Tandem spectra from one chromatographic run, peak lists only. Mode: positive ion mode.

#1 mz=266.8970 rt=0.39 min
{110.9603, 49}; {110.9684, 7}; {111.9691, 14}; {112.9737, 3}; {112.9853, 4}; {114.9944, 8}; {138.9698, 5}; {139.9753, 3}; {140.9724, 100}; {141.9618, 5}; {141.9732, 9}; {141.9782, 3}; {156.9669, 3}; {180.8724, 4}; {183.9668, 5}; {184.9588, 61}; {185.9525, 3}; {185.9604, 16}

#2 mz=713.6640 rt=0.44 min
{139.9133, 17}; {139.9215, 10}; {141.9091, 3}; {141.9221, 3}; {224.8906, 5}; {240.8651, 100}; {240.8877, 2}; {242.8743, 12}; {273.8723, 3}; {309.8629, 2}; {309.8749, 2}; {325.8444, 34}; {341.8143, 28}; {341.8269, 20}; {342.8207, 2}; {343.8289, 2}; {363.7558, 2}; {410.8475, 3}; {426.6932, 2}; {426.7851, 2}; {426.7985, 6}; {491.0964, 2}; {495.8069, 4}; {500.1698, 2}; {527.7485, 2}; {534.1698, 2}; {612.9274, 3}; {615.0619, 7}

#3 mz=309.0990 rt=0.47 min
{84.0462, 15}; {86.0615, 21}; {88.0385, 59}; {104.0699, 23}; {110.0592, 73}; {110.0647, 61}; {112.0768, 18}; {114.0526, 18}; {119.0550, 13}; {120.0799, 14}; {121.0679, 30}; {128.0756, 14}; {130.0464, 16}; {132.0633, 100}; {132.0712, 59}; {145.0317, 15}; {146.0520, 46}; {147.0004, 15}; {147.0534, 20}; {149.0465, 19}; {158.0786, 52}; {159.0736, 14}; {160.0614, 58}; {164.0748, 14}; {183.0913, 40}; {185.0996, 19}; {188.1047, 18}; {273.1031, 14}

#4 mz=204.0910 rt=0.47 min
{60.0793, 3}; {84.0868, 3}; {85.0289, 100}; {85.0346, 20}; {86.0350, 4}; {92.0528, 3}; {98.0665, 2}; {121.0668, 3}; {123.0966, 3}; {127.0447, 3}; {129.0789, 3}; {131.0709, 4}; {133.0726, 3}; {137.0441, 6}; {138.0553, 12}; {144.1037, 3}; {148.0740, 3}; {150.0556, 8}; {150.0618, 3}; {158.1026, 3}; {160.0863, 4}; {161.0587, 4}; {162.0603, 3}; {172.1078, 3}; {176.0663, 2}; {176.0744, 4}; {186.0890, 5}; {188.0753, 4}

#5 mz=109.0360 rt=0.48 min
{51.0244, 12}; {52.0224, 4}; {65.0198, 3}; {65.0390, 20}; {66.0452, 34}; {66.0498, 22}; {67.0378, 3}; {67.0618, 6}; {74.0171, 4}; {77.0380, 35}; {77.0420, 14}; {78.0327, 6}; {78.0468, 3}; {79.0557, 3}; {80.0550, 5}; {81.0694, 3}; {91.0522, 4}; {91.0570, 3}; {92.0569, 12}; {93.0387, 3}; {94.0429, 100}; {95.0420, 9}; {107.0485, 3}; {107.0560, 6}

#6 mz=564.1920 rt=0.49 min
{97.0264, 46}; {97.0335, 29}; {115.0402, 57}; {115.0480, 29}; {117.0585, 6}; {125.0632, 6}; {126.0595, 8}; {133.0454, 19}; {133.0498, 6}; {149.0536, 6}; {166.1252, 7}; {199.0628, 6}; {211.0605, 48}; {211.0755, 8}; {212.0595, 6}; {229.0712, 100}; {248.0743, 5}; {263.0877, 5}; {263.9636, 9}; {265.0893, 43}; {266.0677, 6}; {282.1220, 7}; {301.1335, 5}; {352.2063, 12}; {428.9631, 6}; {452.1885, 7}; {484.6659, 19}; {559.5772, 14}

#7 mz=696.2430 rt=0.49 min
{85.0354, 13}; {97.0273, 27}; {114.0602, 11}; {115.0341, 12}; {115.0429, 25}; {121.0626, 5}; {133.0521, 8}; {149.0435, 10}; {150.0728, 7}; {186.0840, 6}; {199.0674, 9}; {201.0831, 8}; {211.0613, 54}; {213.0501, 9}; {217.0706, 5}; {226.1520, 9}; {229.0711, 97}; {235.0476, 6}; {247.0793, 11}; {265.0896, 100}; {266.1000, 8}; {319.1142, 6}; {325.1174, 5}; {344.7520, 6}; {361.1133, 12}; {547.1743, 7}; {663.2894, 6}; {679.1868, 7}

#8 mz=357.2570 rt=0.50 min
{97.0857, 23}; {100.1101, 46}; {100.1181, 49}; {114.0877, 99}; {114.0941, 87}; {128.0686, 27}; {145.0547, 27}; {195.1585, 34}; {196.1771, 24}; {209.1685, 65}; {213.1900, 56}; {213.2037, 100}; {213.2110, 32}; {221.1348, 20}; {224.1326, 41}; {226.1895, 33}; {227.1737, 72}; {228.1669, 19}; {229.1653, 36}; {230.2289, 19}; {241.1525, 26}; {244.2021, 53}; {322.2524, 22}; {322.2652, 35}; {331.1617, 20}; {339.2731, 67}; {340.2600, 64}; {340.2792, 24}

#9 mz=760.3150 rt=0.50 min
{134.0518, 3}; {184.1372, 5}; {199.0501, 4}; {199.1612, 5}; {214.1401, 8}; {229.0746, 3}; {232.1573, 13}; {233.1649, 6}; {252.7709, 3}; {364.2043, 7}; {378.1813, 3}; {426.1839, 3}; {446.1395, 3}; {478.2457, 4}; {480.2661, 5}; {491.0601, 6}; {505.1693, 4}; {539.1263, 6}; {613.1115, 8}; {728.3066, 3}; {738.7374, 3}; {742.3118, 69}; {742.3400, 16}; {742.3638, 6}; {742.4283, 3}; {743.3006, 23}; {743.3230, 15}; {760.3218, 100}

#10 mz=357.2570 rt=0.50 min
{72.0870, 20}; {96.0894, 13}; {100.1137, 53}; {100.1208, 13}; {114.0901, 100}; {117.1429, 13}; {122.0616, 14}; {126.0964, 21}; {131.1165, 32}; {196.1698, 37}; {196.1792, 13}; {209.1680, 59}; {211.0277, 23}; {213.1947, 87}; {214.1993, 17}; {223.1452, 14}; {224.1237, 13}; {225.1767, 21}; {227.1686, 20}; {227.1813, 25}; {228.1665, 14}; {230.2227, 29}; {238.1131, 20}; {244.2060, 24}; {322.2471, 47}; {339.2677, 13}; {340.2568, 30}; {341.2639, 29}

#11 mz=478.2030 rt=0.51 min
{69.0347, 4}; {96.0458, 4}; {100.1145, 2}; {112.1161, 3}; {115.0499, 6}; {132.0686, 6}; {138.0518, 8}; {138.0569, 3}; {144.0623, 3}; {165.1011, 2}; {170.0742, 3}; {178.1250, 4}; {186.0809, 2}; {196.1309, 4}; {200.0249, 3}; {214.1451, 100}; {215.0515, 3}; {215.1440, 5}; {216.1597, 2}; {232.1651, 4}; {269.0911, 3}; {273.1268, 2}; {291.1555, 7}; {346.1792, 21}; {346.1942, 9}; {366.1771, 4}; {382.2310, 3}; {435.2019, 2}

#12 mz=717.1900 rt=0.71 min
{97.0220, 5}; {173.0507, 3}; {182.0423, 2}; {186.0764, 2}; {190.0687, 2}; {235.0893, 4}; {302.0170, 2}; {303.0326, 2}; {321.1288, 2}; {334.0766, 1}; {363.3882, 1}; {411.0530, 2}; {419.1073, 4}; {420.1177, 2}; {423.0190, 2}; {443.9620, 7}; {444.2265, 2}; {445.5438, 1}; {455.0211, 2}; {468.0707, 5}; {487.0620, 1}; {527.0585, 2}; {551.1446, 5}; {551.1703, 4}; {552.1791, 2}; {598.8932, 1}; {660.0953, 3}; {717.1954, 100}

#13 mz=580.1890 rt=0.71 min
{97.0265, 15}; {97.0327, 16}; {133.0468, 11}; {149.0469, 100}; {150.0560, 26}; {167.0516, 13}; {167.0602, 12}; {186.1683, 7}; {211.0554, 10}; {211.0668, 10}; {212.0640, 5}; {229.0687, 17}; {229.0784, 5}; {245.0622, 6}; {265.0897, 9}; {268.0295, 5}; {273.0706, 5}; {273.1339, 5}; {282.0829, 5}; {299.0985, 6}; {360.9572, 5}; {392.9800, 7}; {403.0291, 13}; {430.0374, 5}; {441.0909, 5}; {459.2110, 7}; {508.7442, 7}; {548.2491, 8}

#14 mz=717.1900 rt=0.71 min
{149.0487, 2}; {232.0765, 1}; {273.0644, 2}; {277.0615, 2}; {317.0546, 3}; {457.5457, 2}; {495.1073, 2}; {511.0517, 2}; {541.7056, 2}; {551.1589, 4}; {552.9340, 2}; {585.1650, 1}; {604.6063, 1}; {633.2118, 2}; {705.0613, 2}; {717.1959, 100}

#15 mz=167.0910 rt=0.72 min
{53.0072, 8}; {66.0338, 10}; {67.9908, 6}; {68.9982, 8}; {77.0302, 11}; {77.0386, 8}; {78.0414, 28}; {79.0564, 8}; {84.9606, 100}; {91.0558, 36}; {92.0561, 13}; {93.0648, 6}; {94.0370, 9}; {94.0725, 13}; {104.0555, 19}; {104.0647, 7}; {105.0598, 11}; {106.0661, 13}; {108.0386, 14}; {121.0317, 25}; {121.0607, 6}; {121.0811, 8}; {122.0126, 6}; {122.0308, 24}; {122.0658, 22}; {122.0731, 9}; {123.0329, 6}; {150.0559, 6}

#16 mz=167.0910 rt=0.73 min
{53.0067, 10}; {66.0392, 12}; {70.9550, 6}; {77.0380, 4}; {77.0419, 5}; {78.0348, 6}; {84.9614, 100}; {91.0541, 16}; {92.0575, 15}; {104.0536, 10}; {104.0585, 24}; {106.0255, 5}; {106.0663, 6}; {108.9666, 9}; {111.0314, 6}; {121.0257, 6}; {121.0641, 8}; {121.0698, 15}; {122.0244, 31}; {122.0372, 5}; {122.0656, 30}; {123.0553, 6}; {124.0422, 6}; {133.0209, 6}; {137.0890, 8}; {141.0732, 9}; {149.0417, 5}; {150.0571, 4}

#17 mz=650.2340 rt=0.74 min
{162.0782, 5}; {289.0476, 8}; {353.9723, 5}; {371.9743, 9}; {390.1238, 5}; {391.0404, 5}; {415.0931, 7}; {461.0348, 6}; {566.0494, 6}; {634.2322, 7}; {650.2302, 100}

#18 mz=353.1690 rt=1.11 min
{93.0675, 6}; {109.0987, 5}; {121.0642, 100}; {122.0702, 6}; {122.0756, 5}; {124.0529, 15}; {144.0634, 5}; {147.0406, 6}; {166.1245, 91}; {167.1197, 5}; {174.0883, 9}; {204.0892, 4}; {244.9809, 5}; {247.8483, 6}; {252.9051, 5}; {274.1305, 5}; {277.9131, 5}; {291.0748, 5}; {296.0492, 5}; {329.1226, 15}

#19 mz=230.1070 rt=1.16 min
{56.0535, 15}; {75.0605, 7}; {81.0721, 16}; {83.0887, 8}; {86.0968, 5}; {88.0408, 5}; {92.0439, 5}; {102.0539, 100}; {102.0597, 30}; {103.0560, 5}; {112.0413, 5}; {114.0550, 6}; {121.0742, 16}; {125.0694, 5}; {125.1185, 5}; {130.0412, 5}; {130.0484, 20}; {143.0848, 7}; {148.0627, 100}; {148.9055, 5}; {149.0645, 5}; {150.0963, 7}; {166.1169, 5}; {172.1424, 6}; {186.1008, 10}; {195.1157, 7}; {212.1229, 22}; {214.1530, 7}

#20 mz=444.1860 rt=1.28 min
{93.0750, 9}; {121.0666, 64}; {122.0672, 6}; {122.0721, 5}; {166.1244, 100}; {166.1401, 13}; {167.1250, 5}; {189.0634, 5}; {189.9873, 5}; {219.0711, 6}; {253.0008, 68}; {254.0060, 5}; {273.1377, 5}; {275.1454, 5}; {279.0872, 5}; {280.0923, 15}; {293.1661, 5}; {321.9038, 5}; {352.0399, 6}; {399.1382, 6}

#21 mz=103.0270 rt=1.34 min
{50.0170, 5}; {62.0193, 7}; {73.0094, 3}; {74.0169, 4}; {75.0243, 3}; {77.0394, 100}

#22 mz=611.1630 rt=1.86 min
{173.0466, 17}; {197.0417, 19}; {244.0954, 22}; {323.9345, 19}; {350.1341, 18}; {377.9471, 55}; {554.0217, 28}; {567.0116, 20}; {600.7845, 22}; {611.1561, 100}

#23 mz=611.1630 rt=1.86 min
{297.0526, 31}; {323.2855, 28}; {334.1196, 41}; {347.9889, 47}; {443.0188, 41}; {444.9482, 55}; {445.1420, 34}; {445.1775, 100}; {507.6839, 28}; {528.9973, 31}; {529.9592, 52}; {537.9125, 30}; {541.1465, 38}; {551.1594, 33}; {580.1015, 31}

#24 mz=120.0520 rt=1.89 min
{50.0144, 4}; {77.0388, 100}; {78.0440, 6}; {91.0530, 27}; {91.0591, 19}; {93.0446, 4}; {93.0580, 5}; {93.0703, 3}; {94.0454, 3}; {102.0387, 5}; {102.0533, 6}; {103.0536, 75}; {104.0481, 3}; {104.0530, 9}; {104.0614, 6}; {117.0608, 3}

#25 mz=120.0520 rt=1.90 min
{51.0254, 4}; {76.0317, 2}; {77.0387, 76}; {77.0437, 32}; {78.0445, 4}; {78.0544, 4}; {91.0571, 33}; {92.0604, 2}; {92.0655, 4}; {93.0713, 4}; {94.0459, 3}; {102.0409, 4}; {102.0459, 12}; {102.0509, 4}; {103.0276, 3}; {103.0545, 100}; {104.0530, 5}; {104.0683, 5}; {117.0646, 5}; {118.0651, 8}

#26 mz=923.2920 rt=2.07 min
{97.0255, 6}; {149.0452, 6}; {253.0682, 6}; {553.9634, 6}; {570.1982, 5}; {613.0795, 6}; {692.2916, 5}; {779.2461, 6}; {828.2468, 6}; {832.2534, 15}; {845.1332, 14}; {878.3588, 7}; {923.2794, 100}

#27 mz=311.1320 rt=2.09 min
{100.0790, 16}; {114.9875, 9}; {116.0723, 6}; {118.0660, 34}; {120.0812, 9}; {122.0577, 7}; {123.0035, 7}; {132.0433, 9}; {134.0614, 27}; {134.0682, 13}; {145.0521, 7}; {146.0603, 100}; {148.0753, 11}; {150.0354, 10}; {153.0285, 7}; {157.0950, 16}; {159.0682, 9}; {173.1069, 7}; {177.0854, 9}; {179.1143, 10}; {188.0771, 28}; {196.9857, 8}; {206.1188, 8}; {214.9154, 8}; {230.0947, 9}; {237.1037, 10}; {237.1172, 8}; {239.1824, 10}

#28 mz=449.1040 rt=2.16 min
{140.9665, 6}; {159.0724, 5}; {172.1357, 5}; {185.0353, 5}; {188.9962, 6}; {212.0874, 5}; {237.0046, 6}; {238.1068, 7}; {241.1186, 7}; {261.0904, 6}; {275.0788, 8}; {284.0300, 6}; {287.0750, 100}; {288.0596, 5}; {288.0786, 11}; {298.9989, 8}; {317.1420, 6}; {318.9212, 8}; {319.0405, 5}; {386.1302, 6}; {390.0683, 7}; {393.7593, 5}; {400.1074, 5}; {413.0595, 5}; {432.2252, 7}

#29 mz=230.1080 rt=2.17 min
{56.0489, 3}; {74.0599, 5}; {83.0862, 15}; {84.0452, 8}; {102.0554, 75}; {112.0392, 4}; {130.0482, 12}; {130.0584, 5}; {148.0607, 100}; {149.0602, 3}; {212.1291, 9}

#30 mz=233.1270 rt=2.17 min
{70.0673, 8}; {72.0419, 12}; {72.0522, 17}; {84.0896, 10}; {85.0307, 11}; {86.0326, 13}; {102.9414, 6}; {114.0508, 17}; {114.0575, 8}; {115.0593, 18}; {116.0686, 10}; {131.0602, 8}; {132.0548, 16}; {132.0641, 30}; {133.0321, 6}; {133.0657, 9}; {163.0639, 8}; {163.1110, 7}; {177.1730, 7}; {187.0853, 9}; {187.1104, 8}; {192.1110, 17}; {197.1412, 6}; {205.0950, 10}; {215.1267, 10}; {215.1481, 100}; {216.1475, 14}; {219.0878, 10}

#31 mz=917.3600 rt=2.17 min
{115.0374, 2}; {486.9607, 2}; {541.7985, 3}; {684.5613, 2}; {702.9994, 4}; {819.1509, 2}; {854.5626, 2}; {866.1700, 5}; {870.1849, 2}; {899.1990, 2}; {902.8072, 3}; {910.2864, 7}; {917.3498, 100}

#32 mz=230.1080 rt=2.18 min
{55.0535, 4}; {56.0492, 4}; {74.0585, 3}; {74.0635, 3}; {83.0874, 12}; {84.0442, 8}; {89.0482, 2}; {102.0556, 77}; {112.0401, 5}; {130.0506, 18}; {148.0618, 100}; {212.1275, 9}

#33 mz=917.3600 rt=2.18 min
{297.9654, 2}; {307.0982, 2}; {307.1147, 2}; {362.1417, 2}; {518.1382, 1}; {561.0269, 2}; {579.1386, 2}; {625.2478, 1}; {655.1436, 1}; {726.1903, 1}; {767.7834, 3}; {772.1040, 1}; {784.1302, 1}; {806.0535, 1}; {842.2392, 2}; {888.1725, 2}; {917.3552, 100}

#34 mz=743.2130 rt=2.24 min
{179.1157, 38}; {295.0786, 29}; {333.1142, 32}; {389.1699, 56}; {410.1708, 71}; {504.1196, 39}; {510.4005, 29}; {514.6726, 27}; {529.1308, 100}; {534.1399, 36}; {552.9307, 29}; {568.0168, 27}; {617.1547, 32}; {637.9210, 30}; {647.7061, 77}; {648.2261, 27}; {654.0436, 29}; {690.0264, 35}

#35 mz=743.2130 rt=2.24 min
{216.1219, 45}; {238.1053, 43}; {276.1386, 43}; {315.1513, 38}; {348.0550, 51}; {436.1073, 51}; {440.0586, 43}; {545.0065, 45}; {545.2194, 62}; {567.1068, 45}; {571.0495, 51}; {594.1396, 53}; {594.2006, 60}; {600.1375, 49}; {609.9684, 38}; {637.7994, 64}; {664.0771, 100}; {721.2167, 40}; {730.2791, 47}

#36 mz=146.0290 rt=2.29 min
{65.0319, 5}; {65.0410, 6}; {70.0629, 4}; {75.0234, 6}; {77.0376, 11}; {77.0426, 9}; {78.0307, 6}; {91.0552, 17}; {91.0642, 19}; {101.0368, 17}; {101.0515, 20}; {102.0361, 5}; {103.0524, 11}; {105.9546, 5}; {117.0506, 4}; {118.0429, 5}; {119.0877, 5}; {128.0504, 100}; {129.0562, 5}; {144.0840, 5}

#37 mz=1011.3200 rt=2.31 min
{437.1295, 45}; {578.5967, 100}; {713.4612, 48}; {742.1567, 41}; {799.9984, 41}; {886.1326, 82}; {891.5352, 45}; {903.0812, 48}; {965.2211, 75}; {994.7790, 68}

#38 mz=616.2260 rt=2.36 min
{141.0747, 35}; {174.0354, 38}; {209.1387, 64}; {268.1590, 65}; {275.1863, 44}; {286.1576, 38}; {307.1755, 65}; {322.1747, 32}; {362.9556, 100}; {402.1742, 94}; {402.1894, 36}; {402.2717, 42}; {421.1908, 32}; {440.3133, 58}; {453.1243, 50}; {455.0762, 52}; {457.7030, 38}; {475.1098, 33}; {482.2292, 70}; {487.2116, 56}; {492.2146, 32}; {524.2041, 38}; {525.9964, 55}; {528.1985, 36}; {534.1163, 49}; {584.1414, 33}; {598.2396, 95}; {599.2410, 32}

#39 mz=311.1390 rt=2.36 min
{72.0889, 7}; {110.0837, 8}; {134.0623, 8}; {135.9878, 8}; {141.9650, 10}; {142.0773, 9}; {147.0540, 9}; {149.9261, 6}; {160.0848, 14}; {168.0865, 10}; {181.0531, 100}; {182.0574, 35}; {194.0525, 9}; {206.0100, 13}; {207.0399, 7}; {214.1764, 6}; {219.0736, 8}; {221.0808, 6}; {231.0490, 6}; {233.1471, 14}; {237.1754, 9}; {238.0344, 11}; {252.1179, 9}; {253.1137, 7}; {256.0552, 6}; {264.1190, 6}; {281.0763, 26}; {294.0981, 6}

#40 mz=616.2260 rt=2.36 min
{183.1226, 12}; {190.1219, 15}; {202.1534, 29}; {241.0778, 15}; {266.1029, 19}; {268.1572, 14}; {269.1603, 13}; {297.1480, 15}; {334.9981, 16}; {337.1646, 17}; {356.1237, 15}; {357.1935, 16}; {359.1450, 18}; {369.2594, 15}; {396.0220, 34}; {402.1833, 15}; {404.0672, 15}; {420.1796, 40}; {420.2007, 41}; {421.8373, 14}; {440.2206, 26}; {475.0685, 16}; {476.0501, 23}; {482.2302, 19}; {514.9857, 16}; {528.2225, 15}; {571.0803, 13}; {598.2484, 100}

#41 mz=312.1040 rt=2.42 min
{69.0316, 4}; {96.9607, 5}; {110.0333, 4}; {119.0360, 7}; {126.0133, 5}; {130.9792, 6}; {138.0918, 4}; {140.1542, 5}; {143.9677, 5}; {149.0228, 12}; {152.0365, 8}; {167.0536, 6}; {168.9481, 4}; {174.0768, 6}; {177.0932, 4}; {180.0893, 100}; {191.0140, 5}; {193.0518, 14}; {193.0631, 11}; {208.0312, 4}; {213.1496, 4}; {223.0718, 9}; {224.0332, 4}; {231.1175, 10}; {256.0722, 4}; {267.1109, 6}; {276.0719, 4}; {284.0633, 10}

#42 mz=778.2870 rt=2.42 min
{144.0530, 54}; {278.9941, 24}; {306.0324, 30}; {313.1092, 34}; {367.6784, 24}; {402.1848, 50}; {404.1087, 58}; {541.6165, 100}; {564.2262, 26}; {571.4255, 24}; {610.2555, 32}; {623.1401, 45}; {628.2897, 62}; {654.2793, 31}; {682.2084, 49}; {687.0869, 54}; {703.0558, 24}; {704.1913, 43}; {749.6760, 28}; {761.0735, 45}; {761.3220, 27}

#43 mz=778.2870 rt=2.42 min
{184.1335, 7}; {201.0474, 9}; {338.1067, 6}; {358.1383, 6}; {370.0998, 18}; {380.0889, 7}; {458.1972, 5}; {478.1879, 15}; {539.1081, 10}; {564.2029, 6}; {564.2214, 6}; {582.2493, 21}; {585.0692, 16}; {601.0648, 8}; {602.2128, 6}; {605.0353, 8}; {628.2689, 12}; {634.9904, 17}; {635.6467, 6}; {650.1382, 10}; {669.3685, 6}; {696.1305, 12}; {698.0987, 5}; {716.1707, 6}; {718.0573, 5}; {761.3262, 7}; {762.3730, 5}; {778.2986, 100}

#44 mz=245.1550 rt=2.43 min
{55.0601, 20}; {70.0669, 15}; {72.0462, 11}; {72.0812, 15}; {79.0559, 13}; {98.1017, 11}; {99.0436, 21}; {100.1126, 100}; {100.1194, 18}; {101.0688, 10}; {114.0891, 19}; {114.0950, 23}; {116.0679, 23}; {117.1331, 11}; {119.0573, 11}; {120.0593, 15}; {125.0838, 11}; {131.0285, 12}; {146.0824, 10}; {147.0633, 13}; {164.0999, 18}; {168.1392, 39}; {182.1557, 14}; {193.0324, 11}; {200.9713, 29}; {200.9815, 11}; {209.1690, 12}; {228.1659, 16}

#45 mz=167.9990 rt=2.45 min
{68.9856, 11}; {78.0382, 52}; {80.0523, 12}; {80.0599, 11}; {84.9607, 8}; {86.9530, 4}; {94.0247, 4}; {94.0637, 4}; {102.0444, 4}; {103.0595, 6}; {112.1028, 4}; {113.9691, 8}; {122.0243, 100}; {124.0321, 5}; {124.0389, 23}; {127.0735, 5}; {128.0448, 6}; {128.0515, 12}; {150.0632, 5}

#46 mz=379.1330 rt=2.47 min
{80.0491, 28}; {97.0667, 17}; {106.0255, 21}; {124.0434, 100}; {133.0669, 23}; {135.0576, 15}; {162.0145, 26}; {181.0901, 20}; {204.0300, 15}; {205.0463, 45}; {207.0966, 32}; {215.1439, 17}; {217.1023, 60}; {219.0467, 19}; {220.1004, 16}; {222.0293, 18}; {236.9907, 40}; {238.1008, 32}; {239.0309, 16}; {252.1110, 19}; {261.0550, 29}; {273.1009, 15}; {277.1292, 16}; {280.1707, 18}; {299.0910, 18}; {302.1017, 18}; {328.0200, 17}; {361.1461, 17}

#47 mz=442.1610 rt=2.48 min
{108.0587, 36}; {110.0585, 5}; {121.0606, 3}; {127.0959, 13}; {127.1041, 12}; {128.1018, 11}; {147.0460, 9}; {148.0523, 4}; {157.1087, 3}; {158.9976, 5}; {169.0556, 3}; {216.0148, 3}; {220.0959, 3}; {251.1041, 3}; {255.1272, 13}; {256.1368, 5}; {264.0539, 3}; {273.1349, 100}; {273.1551, 6}; {274.0559, 4}; {274.1348, 13}; {275.0016, 3}; {291.1378, 3}; {291.1624, 3}; {310.0862, 5}; {384.0240, 4}; {401.8973, 6}; {408.2012, 3}

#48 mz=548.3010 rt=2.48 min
{120.0800, 3}; {130.0691, 4}; {139.0608, 3}; {165.0425, 4}; {176.1164, 3}; {183.1217, 3}; {207.0230, 3}; {255.1380, 3}; {273.1352, 100}; {274.1261, 3}; {274.1371, 11}; {274.1491, 4}; {274.2628, 3}; {291.1406, 5}; {291.1530, 13}; {292.1516, 7}; {314.1363, 3}; {318.1160, 3}; {342.0622, 3}; {344.1953, 3}; {354.0710, 3}; {359.0995, 7}; {367.9954, 3}; {376.1089, 4}; {405.0938, 5}; {414.0573, 4}; {418.1451, 3}; {530.0756, 3}

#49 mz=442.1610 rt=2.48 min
{108.0006, 3}; {108.0539, 3}; {108.0607, 11}; {112.9908, 3}; {127.0974, 16}; {127.1034, 14}; {129.0617, 3}; {146.0603, 2}; {147.0519, 4}; {184.0721, 4}; {188.0690, 5}; {203.0463, 3}; {204.0946, 2}; {212.0727, 3}; {214.0913, 3}; {221.0144, 2}; {245.0171, 7}; {246.9645, 3}; {251.1071, 5}; {255.1208, 5}; {273.1368, 100}; {274.1379, 18}; {275.9224, 3}; {282.1880, 3}; {291.1346, 3}; {292.0411, 5}; {383.1164, 4}; {424.2454, 4}

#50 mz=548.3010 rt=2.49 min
{127.0958, 4}; {129.1097, 4}; {130.0721, 5}; {215.0474, 5}; {232.1584, 4}; {255.1193, 10}; {255.1402, 5}; {266.1234, 4}; {273.1355, 100}; {274.1400, 22}; {285.0453, 9}; {291.0078, 4}; {291.1485, 4}; {292.1518, 8}; {297.9987, 4}; {298.0482, 13}; {343.9857, 5}; {352.1110, 4}; {352.9919, 4}; {361.0673, 10}; {376.1783, 5}; {387.0551, 4}; {402.1026, 4}; {417.0733, 4}; {436.0986, 5}; {458.1176, 4}; {484.2318, 4}; {488.1791, 6}

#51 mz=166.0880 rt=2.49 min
{63.0284, 8}; {77.0359, 4}; {77.0414, 12}; {79.0516, 3}; {80.0573, 4}; {84.9603, 100}; {91.0552, 3}; {91.1198, 3}; {96.0080, 4}; {96.0781, 3}; {96.9996, 3}; {103.0502, 5}; {103.0571, 15}; {110.0590, 3}; {120.0413, 3}; {120.0488, 6}; {121.0297, 7}; {121.0589, 4}; {121.0661, 22}; {121.0744, 8}; {122.0309, 5}; {122.0441, 4}; {123.0473, 8}; {124.0401, 3}; {125.0851, 4}; {140.0453, 3}; {151.9921, 3}; {152.1139, 6}

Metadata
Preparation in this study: Root exudates analyzed by UPLC coupled to Xevo G2-XS Q-TOF mass spectrometer in fast DDA mode.
Run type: pooled QC
Study: CoverCrop RootExudates LCMS/MS DDA
Tags: cover crops
